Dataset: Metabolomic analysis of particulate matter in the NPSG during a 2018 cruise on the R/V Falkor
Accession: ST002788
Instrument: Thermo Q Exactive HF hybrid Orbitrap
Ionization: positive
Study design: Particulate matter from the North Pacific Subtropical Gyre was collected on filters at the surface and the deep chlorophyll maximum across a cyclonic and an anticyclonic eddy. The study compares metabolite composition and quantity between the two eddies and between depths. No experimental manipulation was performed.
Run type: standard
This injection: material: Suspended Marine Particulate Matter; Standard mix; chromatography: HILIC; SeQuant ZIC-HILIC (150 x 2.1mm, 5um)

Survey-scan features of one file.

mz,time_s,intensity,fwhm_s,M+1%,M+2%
284.295,603,4.8e4,21,-,-
274.274,603,4.6e4,11,-,-
350.181,603,4.6e4,10,-,-
157.170,603,4.2e4,10,-,-
165.064,604,1.0e5,49,-,-
380.228,604,1.0e5,40,-,-
417.555,604,8.9e4,46,-,-
177.127,604,6.4e4,147,-,-
183.035,604,6.3e4,51,-,-
221.023,604,5.5e4,42,-,-
302.196,604,5.2e4,6,-,-
352.197,604,4.8e4,6,-,-
142.048,604,4.4e4,23,-,-
165.051,605,2.2e5,257,-,-
250.128,605,2.1e5,20,-,-
293.091,605,1.1e5,13,-,-
138.027,605,9.6e4,46,-,-
103.087,605,8.2e4,62,-,-
406.153,605,7.7e4,11,-,-
87.056,605,6.8e4,41,-,-
184.090,605,5.6e4,6,-,-
123.393,605,5.0e4,9,-,-
172.116,605,4.8e4,10,-,-
231.093,605,4.6e4,7,-,-
194.077,606,2.6e5,11,-,-
253.111,606,2.5e5,13,-,-
127.033,606,9.7e4,13,-,-
223.133,606,6.3e4,251,-,-
163.033,606,4.9e4,16,-,-
185.154,606,4.4e4,22,-,-
229.088,607,1.4e5,9,-,-
210.076,607,1.3e5,17,-,-
340.035,607,1.1e5,13,-,-
252.068,607,7.4e4,7,-,-
285.030,607,6.8e4,149,-,-
290.196,607,6.2e4,23,-,-
122.547,607,5.3e4,12,-,-
346.222,607,4.9e4,9,-,-
60.064,607,4.7e4,4,-,-
408.223,607,4.7e4,5,-,-
163.133,607,4.5e4,13,-,-
112.087,608,6.0e4,19,-,-
93.041,608,5.7e4,83,-,-
236.088,609,1.5e5,13,-,-
197.096,609,1.3e5,10,-,-
214.107,609,7.9e4,21,-,-
98.069,609,5.7e4,37,-,-
266.160,609,5.1e4,6,-,-
115.095,609,4.0e4,10,-,-
414.980,609,8.5e4,30,-,-
343.054,609,6.6e4,6,-,-
161.096,609,6.2e4,144,-,-
172.133,609,5.0e4,19,-,-
114.055,610,1.8e5,13,-,-
179.997,610,5.7e4,47,-,-
273.133,610,5.2e4,13,-,-
105.074,610,5.1e4,16,-,-
279.001,610,4.7e4,43,-,-
302.196,610,4.7e4,7,-,-
129.066,611,1.6e5,14,-,-
68.050,611,1.3e5,12,-,-
189.076,611,9.6e4,67,-,-
83.536,611,8.7e4,79,-,-
95.050,611,8.2e4,14,-,-
155.029,611,7.8e4,48,-,-
294.155,611,7.8e4,31,-,-
90.526,611,6.5e4,16,-,-
140.997,611,6.4e4,139,-,-
126.035,611,6.1e4,149,-,-
95.061,612,2.1e5,22,-,-
811.135,612,1.1e5,51,-,-
318.112,612,1.0e5,248,-,-
219.073,612,8.4e4,13,-,-
236.095,612,8.3e4,7,-,-
164.107,612,7.7e4,32,-,-
241.155,612,6.2e4,117,-,-
99.041,612,5.7e4,8,-,-
382.243,612,4.7e4,12,-,-
833.103,612,4.7e4,4,-,-
96.056,612,4.5e4,13,-,-
239.164,612,3.7e4,11,-,-
125.020,613,1.2e5,254,-,-
167.071,613,1.0e5,69,-,-
143.067,613,7.9e4,244,-,-
237.148,613,7.0e4,113,-,-
86.097,613,6.1e4,9,-,-
143.070,613,6.1e4,109,-,-
427.539,613,6.0e4,9,-,-
84.056,613,5.3e4,15,-,-
350.181,613,4.5e4,11,-,-
226.021,614,2.2e5,245,-,-
201.039,614,1.5e5,246,-,-
151.062,614,8.7e4,12,-,-
172.116,614,4.7e4,17,-,-
165.127,614,4.3e4,14,-,-
321.106,615,2.3e5,11,-,-
184.073,615,8.3e4,12,-,-
279.159,615,7.4e4,66,-,-
88.051,615,7.3e4,146,-,-
151.148,615,6.6e4,73,-,-
232.984,615,5.2e4,18,-,-
177.091,615,4.7e4,25,-,-
98.978,615,4.5e4,10,-,-
183.138,616,5.4e4,14,-,-
108.081,616,4.0e4,9,-,-
147.113,617,4.3e4,15,-,-
231.123,617,3.9e4,7,-,-
195.069,618,2.0e5,13,-,-
95.546,618,5.5e4,11,-,-
302.160,618,5.1e4,15,-,-
151.123,618,4.1e4,10,-,-
220.118,619,1.9e5,23,-,-
438.568,619,7.4e4,40,-,-
100.040,619,5.4e4,17,-,-
83.018,620,9.7e4,252,-,-
160.097,620,4.8e4,18,-,-
398.968,620,4.5e4,14,-,-
139.087,620,4.4e4,17,-,-
225.148,620,4.1e4,14,-,-
95.049,621,7.0e4,4,-,-
124.004,621,6.6e4,244,-,-
180.051,621,4.7e4,10,-,-
123.117,622,1.3e5,452,-,-
230.045,622,8.5e4,10,-,-
241.107,622,6.8e4,106,-,-
83.039,622,4.2e4,10,-,-
243.016,622,4.2e4,11,-,-
153.127,623,5.1e4,20,-,-
218.103,624,5.3e4,15,-,-
172.133,624,4.8e4,10,-,-
207.018,624,4.5e4,8,-,-
269.175,624,4.2e4,17,-,-
218.139,625,1.6e5,17,-,-
854.158,625,8.5e4,41,-,-
414.980,625,8.0e4,109,-,-
95.049,625,7.1e4,4,-,-
147.984,625,6.6e4,193,-,-
133.101,625,6.4e4,139,-,-
364.196,625,6.0e4,21,-,-
99.041,625,4.4e4,24,-,-
103.051,625,4.4e4,10,-,-
227.275,625,4.0e4,8,-,-
180.044,626,1.8e5,246,-,-
130.047,626,1.5e5,11,-,-
332.075,626,1.4e5,17,-,-
110.027,626,5.8e4,8,-,-
96.081,626,5.2e4,25,-,-
122.968,626,5.1e4,5,-,-
163.033,626,4.6e4,13,-,-
306.155,626,4.2e4,7,-,-
111.069,627,1.2e5,8,-,-
198.124,627,7.2e4,9,-,-
273.133,627,5.7e4,103,-,-
812.136,627,5.2e4,6,-,-
229.107,627,5.1e4,14,-,-
137.056,627,4.9e4,22,-,-
128.082,627,4.4e4,7,-,-
96.958,627,3.5e4,11,-,-
172.097,628,5.0e4,16,-,-
202.180,628,4.6e4,12,-,-
366.212,628,3.7e4,7,-,-
95.049,629,7.8e4,5,-,-
292.139,629,6.8e4,25,-,-
256.263,629,4.8e4,30,-,-
192.069,630,1.3e5,12,-,-
183.061,630,8.8e4,13,-,-
188.092,630,6.4e4,19,-,-
122.547,630,5.8e4,19,-,-
131.034,630,5.7e4,10,-,-
98.978,630,5.5e4,71,-,-
123.092,630,5.4e4,90,-,-
178.123,630,4.7e4,7,-,-
115.095,630,3.8e4,14,-,-
382.243,631,4.5e4,21,-,-
163.112,632,5.1e4,26,-,-
97.040,632,4.4e4,22,-,-
151.123,632,3.5e4,10,-,-
312.104,633,1.6e5,13,-,-
403.194,633,5.0e4,6,-,-
113.096,633,4.3e4,15,-,-
250.111,634,1.0e5,8,-,-
280.139,634,8.1e4,15,-,-
130.967,634,5.1e4,14,-,-
214.107,634,4.8e4,14,-,-
152.107,634,4.8e4,18,-,-
225.149,634,4.1e4,10,-,-
73.065,634,3.9e4,17,-,-
269.138,635,7.1e4,111,-,-
130.098,635,5.8e4,52,-,-
161.092,635,5.3e4,10,-,-
153.074,635,4.8e4,26,-,-
106.038,635,4.1e4,12,-,-
438.998,635,3.9e4,5,-,-
180.102,636,4.7e4,6,-,-
228.123,637,6.7e4,96,-,-
265.074,637,6.2e4,6,-,-
127.112,637,4.8e4,8,-,-
195.088,637,3.7e4,5,-,-
91.543,637,5.9e4,10,-,-
72.045,637,4.4e4,18,-,-
363.140,638,8.0e4,12,-,-
73.077,638,4.2e4,18,-,-
210.081,639,8.1e4,26,-,-
152.082,639,4.9e4,100,-,-
134.999,639,3.8e4,8,-,-
171.076,640,1.9e5,11,-,-
166.071,640,1.6e5,132,-,-
148.074,640,1.5e5,9,-,-
102.055,640,1.3e5,24,-,-
350.181,640,5.5e4,11,-,-
131.047,640,5.2e4,9,-,-
130.933,640,4.5e4,6,-,-
306.155,640,4.2e4,7,-,-
301.165,641,6.0e4,31,-,-
103.051,641,5.2e4,8,-,-
85.065,641,5.0e4,17,-,-
176.026,641,4.8e4,27,-,-
246.134,641,4.6e4,18,-,-
107.050,641,3.8e4,13,-,-
184.083,642,8.4e4,13,-,-
397.057,642,4.9e4,7,-,-
122.689,642,4.9e4,17,-,-
290.196,642,4.6e4,16,-,-
346.222,642,4.4e4,7,-,-
168.044,643,1.8e5,241,-,-
85.029,643,1.5e5,12,-,-
279.083,643,1.1e5,10,-,-
202.107,643,8.0e4,49,-,-
180.087,643,6.6e4,12,-,-
352.197,643,6.1e4,13,-,-
279.159,643,6.1e4,15,-,-
274.274,643,5.1e4,25,-,-
64.016,643,4.7e4,33,-,-
365.093,644,1.8e5,14,22,-
332.083,644,1.8e5,11,-,-
377.146,644,1.1e5,12,-,-
97.029,644,1.1e5,12,-,-
325.113,644,9.1e4,11,-,-
364.233,644,7.5e4,142,-,-
269.125,644,6.0e4,48,-,-
269.087,644,5.5e4,9,-,-
337.153,644,4.6e4,6,-,-
366.212,644,4.6e4,7,-,-
163.060,644,4.1e4,7,-,-
328.978,644,4.1e4,9,-,-
97.040,644,3.6e4,6,-,-
365.105,645,1.8e5,11,-,-
127.039,645,1.2e5,12,-,-
291.069,645,1.0e5,13,-,-
371.187,645,7.1e4,12,-,-
491.224,645,6.4e4,12,-,-
320.170,645,5.3e4,23,-,-
258.134,645,4.7e4,83,-,-
163.112,645,4.3e4,5,-,-
162.984,645,3.9e4,10,-,-
145.050,646,1.3e5,12,-,-
95.546,646,5.7e4,42,-,-
320.109,646,5.7e4,6,-,-
163.033,646,4.6e4,26,-,-
245.051,646,4.3e4,5,-,-
377.133,646,1.2e5,13,-,-
336.326,646,5.8e4,36,-,-
137.060,646,5.6e4,109,-,-
179.072,646,5.3e4,12,-,-
151.035,646,4.8e4,23,-,-
130.933,647,5.1e4,6,-,-
223.064,648,9.8e4,13,-,-
218.102,648,5.2e4,13,-,-
150.027,648,4.8e4,38,-,-
204.123,649,2.1e5,29,-,-
196.057,649,1.5e5,11,-,-
95.050,649,9.1e4,9,-,-
232.984,649,5.3e4,19,-,-
144.052,649,5.2e4,32,-,-
93.041,649,5.0e4,26,-,-
165.127,649,4.1e4,26,-,-
130.967,649,4.0e4,9,-,-
87.056,650,1.2e5,14,-,-
244.154,650,5.3e4,59,-,-
98.069,650,4.7e4,11,-,-
227.276,650,4.7e4,23,-,-
228.069,650,4.4e4,6,-,-
80.050,651,1.6e5,24,-,-
68.050,651,9.1e4,11,-,-
128.071,651,7.5e4,45,-,-
301.165,651,5.2e4,53,-,-
96.958,651,3.9e4,13,-,-
408.223,651,3.8e4,7,-,-
99.532,651,3.8e4,6,-,-
165.064,652,7.3e4,27,-,-
364.196,652,4.6e4,14,-,-
209.154,652,4.5e4,48,-,-
156.991,652,4.3e4,5,-,-
354.051,653,1.9e5,12,-,-
82.066,653,5.4e4,8,-,-
148.106,653,4.1e4,14,-,-
261.133,653,4.0e4,6,-,-
213.160,653,3.5e4,7,-,-
314.997,654,1.8e5,245,-,-
216.123,654,1.8e5,13,-,-
263.106,654,7.3e4,12,-,-
501.914,654,6.9e4,111,-,-
105.067,654,5.2e4,13,-,-
104.908,654,5.1e4,11,-,-
162.984,654,4.5e4,10,-,-
382.244,654,4.3e4,12,-,-
123.964,654,4.2e4,9,-,-
113.096,654,4.0e4,26,-,-
167.067,655,1.2e5,72,-,-
363.089,655,1.0e5,33,-,-
235.913,655,1.0e5,264,-,-
201.027,655,6.8e4,24,-,-
180.102,655,4.4e4,17,-,-
193.002,655,3.6e4,10,-,-
195.974,655,4.6e4,12,-,-
136.076,655,4.1e4,24,-,-
179.143,655,4.1e4,14,-,-
290.269,655,3.7e4,11,-,-
277.199,655,3.5e4,5,-,-
142.054,656,2.2e5,250,-,-
160.012,656,1.7e5,245,-,-
95.049,656,7.1e4,5,-,-
197.995,656,6.5e4,41,-,-
243.016,656,4.2e4,39,-,-
248.095,657,5.4e4,6,-,-
279.001,657,3.6e4,7,-,-
189.123,659,1.7e5,11,-,-
224.037,659,6.9e4,173,-,-
454.961,659,4.9e4,19,-,-
352.197,659,4.2e4,18,-,-
287.149,659,3.7e4,6,-,-
132.077,659,3.6e4,7,-,-
167.047,660,1.3e5,254,-,-
336.326,660,5.2e4,9,-,-
199.133,660,4.4e4,19,-,-
134.999,660,4.4e4,12,-,-
117.102,660,3.8e4,6,-,-
178.123,660,3.7e4,5,-,-
118.062,661,2.4e5,11,-,-
172.097,661,1.3e5,14,-,-
234.185,661,5.8e4,11,-,-
135.117,661,5.5e4,181,-,-
112.087,661,4.7e4,47,-,-
122.689,661,4.3e4,11,-,-
138.066,661,4.3e4,7,-,-
123.394,661,4.2e4,10,-,-
95.049,662,7.1e4,6,-,-
163.098,662,6.2e4,14,-,-
135.102,662,4.4e4,13,-,-
227.275,662,3.7e4,5,-,-
238.052,663,7.1e4,9,-,-
222.149,663,3.4e4,7,-,-
367.048,664,6.0e4,11,-,-
169.134,664,5.7e4,70,-,-
139.098,664,5.4e4,27,-,-
183.036,664,4.9e4,19,-,-
97.040,664,3.8e4,8,-,-
180.062,665,1.9e5,12,-,-
139.087,665,4.0e4,29,-,-
76.040,665,2.6e5,11,-,-
122.072,665,2.0e5,22,-,-
193.002,665,3.6e4,16,-,-
88.040,666,1.0e5,13,-,-
173.043,666,5.9e4,10,-,-
224.014,666,4.8e4,11,-,-
202.180,666,4.8e4,21,-,-
417.055,666,4.7e4,21,-,-
284.295,666,4.5e4,21,-,-
177.091,666,4.4e4,6,-,-
250.052,666,4.3e4,6,-,-
277.199,666,3.7e4,9,-,-
408.074,667,9.7e4,13,-,-
169.046,667,8.0e4,10,-,-
199.181,667,5.5e4,96,-,-
210.072,667,5.0e4,10,-,-
290.196,667,4.4e4,69,-,-
104.908,667,4.3e4,19,-,-
147.113,667,4.2e4,8,-,-
207.018,667,4.1e4,13,-,-
173.117,667,4.1e4,6,-,-
140.082,668,2.4e5,31,-,-
182.045,668,1.3e5,90,-,-
266.123,668,8.5e4,13,-,-
308.990,668,7.9e4,104,-,-
210.097,668,5.8e4,8,-,-
152.047,668,4.3e4,11,-,-
299.149,668,4.0e4,18,-,-
127.112,668,3.6e4,13,-,-
153.127,668,3.4e4,10,-,-
416.051,669,5.5e4,15,-,-
246.134,669,4.8e4,15,-,-
364.196,669,4.6e4,21,-,-
98.069,669,4.5e4,24,-,-
85.065,669,4.4e4,17,-,-
134.999,669,4.3e4,9,-,-
320.170,670,5.6e4,29,-,-
212.074,670,5.2e4,38,-,-
256.263,670,5.2e4,24,-,-
84.056,670,5.1e4,46,-,-
329.964,670,4.9e4,10,-,-
